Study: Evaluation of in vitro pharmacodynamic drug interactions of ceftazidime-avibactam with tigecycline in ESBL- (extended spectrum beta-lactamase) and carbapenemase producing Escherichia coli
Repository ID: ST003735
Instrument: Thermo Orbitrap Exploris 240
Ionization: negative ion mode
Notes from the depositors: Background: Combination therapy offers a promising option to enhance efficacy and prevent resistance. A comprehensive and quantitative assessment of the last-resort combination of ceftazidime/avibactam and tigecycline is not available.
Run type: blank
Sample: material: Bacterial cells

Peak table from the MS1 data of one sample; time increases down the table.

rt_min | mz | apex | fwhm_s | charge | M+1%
0.24 | 222.079 | 3.6e4 | 7 | - | -
0.24 | 201.090 | 3.4e4 | 7 | - | -
0.24 | 226.110 | 3.4e4 | 6 | - | -
0.24 | 257.116 | 3.2e4 | 5 | - | -
0.24 | 241.121 | 3.1e4 | 5 | - | -
0.24 | 253.121 | 3.0e4 | 4 | - | -
0.24 | 240.089 | 2.9e4 | 4 | - | -
0.24 | 187.074 | 2.8e4 | 4 | - | -
0.24 | 215.094 | 2.7e4 | 7 | - | -
0.24 | 187.099 | 2.7e4 | 6 | - | -
0.24 | 172.052 | 2.6e4 | 7 | - | -
0.28 | 213.090 | 1.5e5 | 3 | - | -
0.28 | 225.090 | 1.3e5 | 3 | - | -
0.28 | 212.094 | 8.6e4 | 3 | - | -
0.28 | 161.084 | 7.7e4 | 4 | - | -
0.28 | 224.094 | 5.4e4 | 3 | - | -
0.29 | 136.863 | 4.8e4 | 3 | - | -
0.31 | 131.037 | 1.8e5 | 2 | - | -
0.31 | 123.057 | 1.3e5 | 4 | - | -
0.31 | 136.052 | 1.2e5 | 8 | - | -
0.31 | 122.036 | 1.2e5 | 2 | - | -
0.31 | 66.010 | 1.0e5 | 3 | - | -
0.31 | 134.073 | 8.7e4 | 2 | - | -
0.31 | 61.020 | 6.0e4 | 2 | - | -
0.35 | 106.041 | 1.8e6 | 3 | - | -
0.37 | 83.025 | 1.3e6 | 9 | - | -
0.37 | 109.041 | 7.7e5 | 3 | - | -
0.37 | 91.030 | 6.9e5 | 3 | - | -
0.37 | 107.036 | 6.2e5 | 3 | - | -
0.37 | 145.052 | 5.7e5 | 3 | - | -
0.37 | 132.057 | 5.1e5 | 3 | - | -
0.37 | 107.045 | 4.1e5 | 3 | - | -
0.37 | 124.052 | 3.9e5 | 3 | - | -
0.37 | 130.041 | 3.2e5 | 3 | - | -
0.37 | 118.041 | 3.1e5 | 3 | - | -
0.37 | 120.057 | 2.9e5 | 3 | - | -
0.37 | 133.052 | 2.7e5 | 3 | - | -
0.37 | 131.036 | 2.3e5 | 3 | - | -
0.37 | 147.068 | 1.9e5 | 3 | - | -
0.37 | 105.046 | 1.9e5 | 3 | - | -
0.37 | 148.052 | 1.7e5 | 3 | - | -
0.37 | 123.057 | 1.7e5 | 3 | - | -
0.37 | 136.052 | 1.6e5 | 3 | - | -
0.37 | 65.999 | 1.6e5 | 3 | - | -
0.37 | 138.067 | 1.5e5 | 3 | - | -
0.37 | 134.073 | 1.3e5 | 3 | - | -
0.37 | 150.067 | 1.2e5 | 3 | - | -
0.37 | 122.036 | 1.2e5 | 3 | - | -
0.37 | 144.057 | 1.1e5 | 3 | - | -
0.37 | 116.026 | 1.1e5 | 3 | - | -
0.37 | 96.057 | 1.1e5 | 3 | - | -
0.37 | 104.026 | 1.0e5 | 3 | - | -
0.37 | 146.073 | 9.4e4 | 3 | - | -
0.37 | 90.010 | 8.9e4 | 6 | - | -
0.37 | 108.057 | 7.5e4 | 9 | - | -
0.37 | 108.020 | 7.0e4 | 3 | - | -
0.37 | 134.060 | 5.3e4 | 19 | - | -
0.38 | 136.863 | 5.6e4 | 5 | - | -
0.39 | 167.837 | 3.9e5 | 15 | - | -
0.41 | 69.010 | 7.0e4 | 3 | - | -
0.41 | 117.021 | 4.1e4 | 9 | - | -
0.44 | 171.832 | 1.6e5 | 18 | - | -
0.45 | 90.010 | 1.2e5 | 3 | - | -
0.45 | 131.037 | 8.8e4 | 3 | - | -
0.46 | 66.010 | 2.0e5 | 3 | - | -
0.47 | 171.068 | 4.3e5 | 3 | 1 | 12
0.47 | 186.079 | 3.3e5 | 3 | 1 | 10
0.47 | 198.079 | 2.2e5 | 3 | 1 | 9
0.47 | 225.090 | 2.1e5 | 4 | - | -
0.47 | 213.090 | 1.9e5 | 3 | - | -
0.47 | 183.068 | 1.7e5 | 6 | - | -
0.47 | 173.084 | 1.6e5 | 3 | - | -
0.47 | 210.079 | 1.6e5 | 4 | - | -
0.47 | 212.094 | 1.3e5 | 3 | - | -
0.47 | 237.090 | 1.2e5 | 4 | - | -
0.47 | 184.063 | 1.2e5 | 3 | - | -
0.47 | 169.052 | 1.1e5 | 3 | - | -
0.47 | 239.105 | 1.0e5 | 8 | - | -
0.47 | 196.063 | 1.0e5 | 6 | - | -
0.47 | 188.094 | 1.0e5 | 4 | - | -
0.47 | 227.105 | 7.9e4 | 4 | - | -
0.47 | 156.057 | 7.8e4 | 6 | - | -
0.47 | 230.105 | 7.2e4 | 7 | - | -
0.47 | 160.052 | 7.1e4 | 6 | - | -
0.47 | 255.100 | 7.1e4 | 4 | - | -
0.47 | 211.074 | 6.8e4 | 4 | - | -
0.47 | 214.074 | 6.8e4 | 3 | - | -
0.47 | 173.047 | 6.2e4 | 4 | - | -
0.47 | 223.074 | 6.0e4 | 8 | - | -
0.47 | 224.094 | 5.9e4 | 6 | - | -
0.47 | 174.079 | 5.6e4 | 4 | - | -
0.47 | 182.047 | 5.2e4 | 7 | - | -
0.47 | 201.078 | 5.1e4 | 13 | - | -
0.47 | 240.101 | 5.0e4 | 3 | - | -
0.47 | 136.863 | 5.0e4 | 3 | - | -
0.47 | 200.058 | 4.4e4 | 4 | - | -
0.47 | 226.110 | 4.4e4 | 9 | - | -
0.47 | 264.101 | 4.3e4 | 13 | - | -
0.47 | 222.079 | 3.7e4 | 8 | - | -
0.47 | 242.105 | 3.7e4 | 9 | - | -
